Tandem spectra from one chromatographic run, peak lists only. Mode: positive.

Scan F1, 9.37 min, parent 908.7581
88.1129 / 401; 184.0736 / 152; 573.4849 / 117; 587.4642 / 81; 597.4854 / 999; 599.5041 / 765; 601.5163 / 799; 623.5043 / 222; 807.5623 / 82; 891.7089 / 510

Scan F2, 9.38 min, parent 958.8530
88.1130 / 206; 605.5462 / 57; 613.4847 / 140; 631.5601 / 35; 647.5025 / 999; 649.5175 / 130; 659.5161 / 44; 857.7109 / 79; 871.6960 / 140; 941.7222 / 209

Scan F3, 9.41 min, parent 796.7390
60.0828 / 11; 74.0971 / 7; 100.1115 / 22; 101.1106 / 17; 102.1281 / 576; 184.0716 / 20; 197.0803 / 10; 495.4376 / 6; 794.1891 / 7; 796.7372 / 999

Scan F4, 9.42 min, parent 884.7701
88.1129 / 191; 573.4872 / 301; 587.4639 / 14; 597.4850 / 19; 599.5045 / 56; 601.5175 / 17; 613.4828 / 11; 849.7007 / 9; 867.7095 / 59; 884.7618 / 999

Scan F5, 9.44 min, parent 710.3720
339.2854 / 129; 411.3451 / 546; 411.3945 / 120; 439.3864 / 469; 465.4043 / 116; 467.4110 / 187; 493.4250 / 999; 521.4538 / 566; 675.6173 / 253; 675.6389 / 126

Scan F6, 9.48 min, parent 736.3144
184.0733 / 62; 431.2852 / 58; 439.3773 / 689; 463.3744 / 52; 491.4103 / 158; 519.4450 / 999; 547.4710 / 95; 549.4869 / 81; 701.5778 / 91; 719.5903 / 62

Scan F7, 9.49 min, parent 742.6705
440.3813 / 53; 441.3855 / 113; 442.3873 / 117; 443.3897 / 61; 496.4344 / 52; 497.4407 / 47; 523.4631 / 108; 524.4669 / 162; 525.4713 / 121; 742.6715 / 999

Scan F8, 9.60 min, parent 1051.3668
88.1148 / 571; 184.0710 / 112; 279.0925 / 178; 821.6566 / 226; 822.6724 / 204; 938.5315 / 145; 991.5760 / 75; 1051.3640 / 999

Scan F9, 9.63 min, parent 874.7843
74.0980 / 38; 100.1134 / 10; 101.1097 / 7; 102.1286 / 240; 184.0736 / 26; 601.5266 / 15; 759.5750 / 11; 786.5984 / 16; 787.6013 / 175; 874.7798 / 999

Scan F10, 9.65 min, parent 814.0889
88.1128 / 36; 184.0736 / 999; 493.4240 / 216; 517.4330 / 146; 519.4294 / 67; 543.4437 / 37; 597.4778 / 58; 599.4778 / 58; 745.5247 / 43; 795.6691 / 55

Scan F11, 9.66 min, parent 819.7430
519.4332 / 646; 520.4402 / 881; 521.4475 / 999; 522.4538 / 954; 523.4632 / 567; 524.4653 / 400; 600.5051 / 359; 601.5095 / 848; 602.5125 / 966; 802.6902 / 999

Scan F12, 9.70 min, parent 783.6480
59.0633 / 84; 60.0842 / 23; 184.0733 / 182; 185.0744 / 17; 467.4091 / 54; 481.4229 / 15; 495.4414 / 67; 523.4711 / 67; 724.4921 / 18; 783.6498 / 999

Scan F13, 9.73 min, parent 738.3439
439.3788 / 838; 465.3878 / 86; 467.4122 / 255; 493.4138 / 280; 493.4344 / 63; 495.4439 / 95; 521.4552 / 999; 549.4921 / 184; 551.5064 / 58; 577.5212 / 43

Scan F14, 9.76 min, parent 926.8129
74.0979 / 14; 102.1288 / 239; 184.0728 / 13; 767.6920 / 16; 811.6174 / 13; 908.8133 / 28; 908.8541 / 26; 909.7000 / 20; 909.7258 / 13; 926.8057 / 999

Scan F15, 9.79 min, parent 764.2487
465.4027 / 190; 467.4120 / 999; 493.4229 / 128; 519.4412 / 734; 521.4381 / 147; 547.4722 / 851; 575.5085 / 395; 579.5358 / 124; 616.1658 / 127; 617.1738 / 458

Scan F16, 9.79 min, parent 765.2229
466.4072 / 311; 467.4081 / 807; 468.4171 / 790; 491.4016 / 406; 519.4366 / 532; 520.4422 / 413; 547.4737 / 245; 548.4761 / 999; 575.4990 / 282; 618.1772 / 436

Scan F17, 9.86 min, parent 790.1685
184.0748 / 667; 491.3979 / 714; 493.4262 / 999; 495.4317 / 295; 517.4268 / 302; 551.4944 / 291; 573.4827 / 750; 601.5112 / 335; 772.7482 / 197; 773.7137 / 246

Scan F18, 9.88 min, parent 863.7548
88.1136 / 285; 89.1162 / 34; 197.0810 / 57; 551.5026 / 508; 552.5067 / 999; 576.5109 / 19; 578.5212 / 28; 589.4855 / 19; 590.4853 / 50; 846.7250 / 234

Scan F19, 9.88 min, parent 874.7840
74.0985 / 128; 100.1130 / 11; 184.0727 / 16; 575.4982 / 11; 759.5812 / 10; 786.6140 / 6; 787.6030 / 82; 857.7313 / 6; 874.7814 / 999

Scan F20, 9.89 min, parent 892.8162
547.4703 / 258; 551.5007 / 194; 575.5010 / 246; 577.5179 / 999; 579.5303 / 328; 580.5276 / 158; 601.5159 / 185; 603.5342 / 560; 605.5482 / 226; 875.7511 / 223

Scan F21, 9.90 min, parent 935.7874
59.0637 / 33; 834.6026 / 15; 845.5513 / 12; 848.6957 / 33; 850.6970 / 267; 875.6404 / 14; 891.7022 / 19; 918.6785 / 14; 918.8151 / 12; 935.7795 / 999

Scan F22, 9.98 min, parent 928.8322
74.0990 / 29; 88.1136 / 23; 102.1286 / 165; 623.5118 / 10; 648.6287 / 15; 817.5191 / 9; 893.6404 / 10; 910.8531 / 9; 911.7121 / 13; 928.8270 / 999

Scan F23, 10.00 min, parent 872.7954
573.4847 / 278; 574.4910 / 593; 575.4966 / 999; 576.5067 / 640; 577.5098 / 638; 597.4882 / 132; 598.4918 / 482; 599.4957 / 638; 601.5110 / 145; 855.7347 / 841

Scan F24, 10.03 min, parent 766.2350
184.0727 / 155; 467.4070 / 999; 467.4343 / 187; 493.4183 / 394; 495.4373 / 284; 521.4548 / 704; 549.4847 / 522; 549.5007 / 286; 551.5082 / 93; 577.5134 / 509

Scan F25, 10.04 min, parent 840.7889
88.1131 / 189; 89.1149 / 70; 185.0722 / 7; 519.4261 / 11; 523.4549 / 14; 523.4780 / 9; 553.5054 / 22; 580.5284 / 12; 823.7272 / 29; 840.7865 / 999

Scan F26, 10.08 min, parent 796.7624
495.4380 / 455; 496.4431 / 999; 497.4474 / 920; 521.4570 / 205; 522.4591 / 668; 523.4623 / 812; 550.4893 / 158; 551.4935 / 392; 578.5224 / 547; 579.5248 / 986

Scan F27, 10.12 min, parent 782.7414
184.0727 / 31; 239.2368 / 15; 481.4256 / 153; 495.4406 / 712; 509.4564 / 999; 523.4727 / 573; 537.4877 / 792; 551.5024 / 87; 565.5193 / 691; 579.5370 / 13

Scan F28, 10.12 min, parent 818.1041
495.4453 / 924; 509.4556 / 375; 518.5160 / 666; 518.5333 / 999; 519.4385 / 991; 521.4558 / 759; 523.4724 / 887; 523.5047 / 380; 601.5097 / 815; 800.8108 / 470

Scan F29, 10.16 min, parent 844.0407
184.0718 / 626; 544.5310 / 999; 544.5651 / 717; 545.4794 / 154; 546.4589 / 539; 546.5182 / 154; 547.4656 / 642; 598.5941 / 242; 601.5156 / 242; 826.7951 / 852

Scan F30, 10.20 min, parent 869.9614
88.1150 / 345; 184.0696 / 178; 265.2611 / 107; 547.4681 / 204; 570.5444 / 417; 570.5807 / 209; 572.5673 / 209; 782.5409 / 305; 782.5639 / 999; 782.5836 / 536

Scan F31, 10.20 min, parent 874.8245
574.4905 / 490; 575.4974 / 796; 576.5057 / 863; 577.5098 / 999; 578.5216 / 480; 579.5248 / 514; 599.5038 / 223; 600.5063 / 761; 601.5098 / 905; 857.7488 / 920

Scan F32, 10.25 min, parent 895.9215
88.1137 / 597; 89.1163 / 185; 116.1435 / 999; 117.1469 / 148; 578.5298 / 50; 579.5225 / 22; 597.4967 / 25; 808.5826 / 24; 827.7154 / 44; 878.8167 / 35

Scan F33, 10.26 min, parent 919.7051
88.1130 / 999; 89.1169 / 104; 550.4927 / 66; 578.5234 / 52; 603.5384 / 33; 604.5420 / 122; 620.5520 / 30; 631.5540 / 31; 832.7036 / 32; 919.6940 / 809

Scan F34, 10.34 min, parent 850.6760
549.4848 / 246; 550.4924 / 425; 551.4981 / 632; 552.5077 / 678; 553.5106 / 689; 575.5047 / 298; 576.5077 / 893; 577.5106 / 999; 604.5392 / 192; 605.5419 / 255

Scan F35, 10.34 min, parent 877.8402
575.5042 / 127; 576.5074 / 520; 577.5108 / 916; 578.5161 / 999; 579.5255 / 793; 580.5283 / 639; 602.5227 / 426; 603.5252 / 807; 604.5295 / 775; 860.7689 / 325

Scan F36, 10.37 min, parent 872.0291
573.4781 / 404; 573.5020 / 579; 574.4880 / 459; 575.5046 / 999; 598.4828 / 399; 600.5042 / 524; 784.5715 / 615; 784.5908 / 930; 836.7263 / 407; 854.7345 / 444

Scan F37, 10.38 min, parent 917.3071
610.8881 / 17; 611.8789 / 144; 612.8839 / 999; 613.8911 / 714; 614.8948 / 91; 914.4152 / 11

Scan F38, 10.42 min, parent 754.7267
439.3757 / 12; 453.4302 / 54; 467.4103 / 83; 481.4620 / 583; 495.4406 / 158; 509.4947 / 159; 537.5210 / 999; 565.5516 / 119; 737.7004 / 156; 754.7292 / 329

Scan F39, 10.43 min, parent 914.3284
592.5398 / 48; 608.8579 / 23; 609.8640 / 261; 610.8720 / 348; 611.8800 / 240; 612.8878 / 126; 613.8932 / 49; 895.8643 / 79; 896.8715 / 20; 914.3268 / 999

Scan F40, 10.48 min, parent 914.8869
587.5014 / 45; 589.5182 / 124; 591.5336 / 46; 601.5182 / 788; 603.5334 / 112; 615.5341 / 999; 617.5494 / 810; 627.5335 / 89; 629.5496 / 102; 897.7904 / 270

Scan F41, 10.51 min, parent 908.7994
74.0983 / 208; 102.1284 / 999; 561.5262 / 79; 587.5438 / 94; 607.5449 / 57; 611.5469 / 117; 625.5129 / 96; 650.5209 / 81; 651.5202 / 71; 891.7761 / 63

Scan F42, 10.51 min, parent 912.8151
264.2691 / 113; 544.5111 / 54; 565.5061 / 67; 565.5275 / 88; 599.5049 / 116; 601.5106 / 67; 615.5519 / 60; 632.6321 / 446; 895.7745 / 70; 912.8015 / 999

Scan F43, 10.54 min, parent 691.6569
135.1167 / 16; 147.1168 / 24; 161.1319 / 27; 175.1473 / 15; 233.2258 / 12; 243.2105 / 17; 244.2157 / 12; 369.3512 / 768; 370.3549 / 999; 674.5965 / 27

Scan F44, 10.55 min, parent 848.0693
547.4713 / 312; 548.4728 / 749; 549.4894 / 999; 550.4930 / 880; 551.5079 / 750; 574.4952 / 500; 575.5057 / 820; 602.5149 / 741; 760.5685 / 367; 830.7382 / 435

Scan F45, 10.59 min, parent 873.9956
573.4899 / 132; 574.4883 / 306; 575.5029 / 489; 576.5076 / 999; 578.5222 / 139; 599.5022 / 280; 600.5044 / 693; 758.5590 / 163; 786.5973 / 476; 856.7479 / 417

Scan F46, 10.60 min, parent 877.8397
575.5042 / 396; 576.5068 / 657; 577.5187 / 676; 578.5214 / 999; 579.5349 / 420; 580.5379 / 684; 603.5350 / 505; 604.5381 / 896; 606.5532 / 70; 860.7787 / 102

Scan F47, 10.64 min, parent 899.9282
577.5267 / 164; 578.5204 / 346; 599.5010 / 373; 600.5076 / 902; 600.6075 / 215; 601.5170 / 570; 602.5242 / 999; 604.5370 / 182; 812.5905 / 114; 882.7599 / 545

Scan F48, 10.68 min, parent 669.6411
135.1160 / 17; 147.1156 / 18; 148.1198 / 17; 161.1314 / 20; 162.1343 / 20; 244.2143 / 20; 369.3510 / 226; 370.3543 / 834; 371.3582 / 999; 372.3611 / 486

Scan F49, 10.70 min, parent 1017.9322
102.1292 / 24; 116.1439 / 12; 161.1310 / 13; 369.3519 / 396; 649.5930 / 16; 729.6466 / 15; 859.7530 / 14; 957.7477 / 64; 959.7739 / 14; 1017.9352 / 999

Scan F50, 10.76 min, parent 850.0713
549.4838 / 462; 549.5208 / 495; 550.4933 / 516; 550.5239 / 999; 551.4999 / 398; 552.5153 / 726; 575.5089 / 806; 576.5008 / 791; 577.5175 / 409; 604.5380 / 327

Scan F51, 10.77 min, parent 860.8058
559.5114 / 50; 561.5227 / 403; 563.5358 / 525; 565.5558 / 186; 575.5049 / 92; 587.5389 / 434; 589.5562 / 75; 601.5187 / 81; 843.7839 / 221; 860.7994 / 999

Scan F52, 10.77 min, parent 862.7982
563.5067 / 118; 564.5458 / 96; 565.5370 / 144; 577.5128 / 121; 578.5218 / 90; 579.5358 / 100; 580.5377 / 245; 589.5418 / 102; 606.5558 / 84; 862.7892 / 999

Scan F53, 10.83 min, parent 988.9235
60.0844 / 5; 74.0988 / 5; 88.1141 / 14; 100.1129 / 9; 101.1116 / 5; 102.1288 / 246; 971.7202 / 9; 971.8724 / 6; 988.9192 / 999

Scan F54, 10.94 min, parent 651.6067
151.1467 / 23; 215.1753 / 64; 223.1705 / 28; 287.2819 / 25; 363.3220 / 343; 369.3524 / 384; 375.3249 / 91; 564.3986 / 56; 564.4158 / 38; 651.6065 / 999

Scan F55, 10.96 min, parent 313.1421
59.0611 / 51; 88.1145 / 55; 91.0555 / 769; 101.1109 / 29; 102.1261 / 44; 149.0235 / 999; 205.0866 / 214; 212.1355 / 80; 239.0686 / 45; 313.1454 / 420

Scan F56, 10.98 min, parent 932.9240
549.4864 / 80; 577.5169 / 363; 579.5329 / 69; 603.5321 / 546; 605.5473 / 525; 631.5629 / 584; 633.5779 / 999; 659.5947 / 398; 687.6266 / 58; 915.8359 / 127

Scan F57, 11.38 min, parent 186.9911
54.9475 / 175; 85.9480 / 135; 104.9931 / 999; 123.0796 / 81; 127.0858 / 82; 127.9555 / 438; 128.1089 / 82; 145.0932 / 197; 145.9669 / 303; 169.9666 / 557

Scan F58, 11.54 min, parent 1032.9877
88.1145 / 59; 477.2388 / 51; 729.5117 / 59; 937.5574 / 90; 983.7748 / 182; 999.7859 / 97; 999.8259 / 157; 1015.8540 / 40; 1019.8916 / 123; 1032.9774 / 999

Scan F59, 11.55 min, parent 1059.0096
88.0784 / 7; 88.1138 / 89; 957.8805 / 12; 976.8400 / 12; 1024.0669 / 8; 1040.9968 / 20; 1041.0859 / 13; 1055.4967 / 17; 1058.9998 / 999

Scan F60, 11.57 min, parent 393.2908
114.1366 / 38; 149.0232 / 779; 150.0265 / 710; 151.0286 / 426; 167.0310 / 87; 168.0372 / 64; 169.0386 / 77; 280.1607 / 86; 281.1677 / 42; 393.2935 / 999

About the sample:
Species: Homo sapiens
Method: positive mode
Clinical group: Sudden Infant Death Syndrome
Material: postmortem serum
Data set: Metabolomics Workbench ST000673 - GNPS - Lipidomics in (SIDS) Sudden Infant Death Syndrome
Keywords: Metabolomics Workbench, ST000673, MS analysis
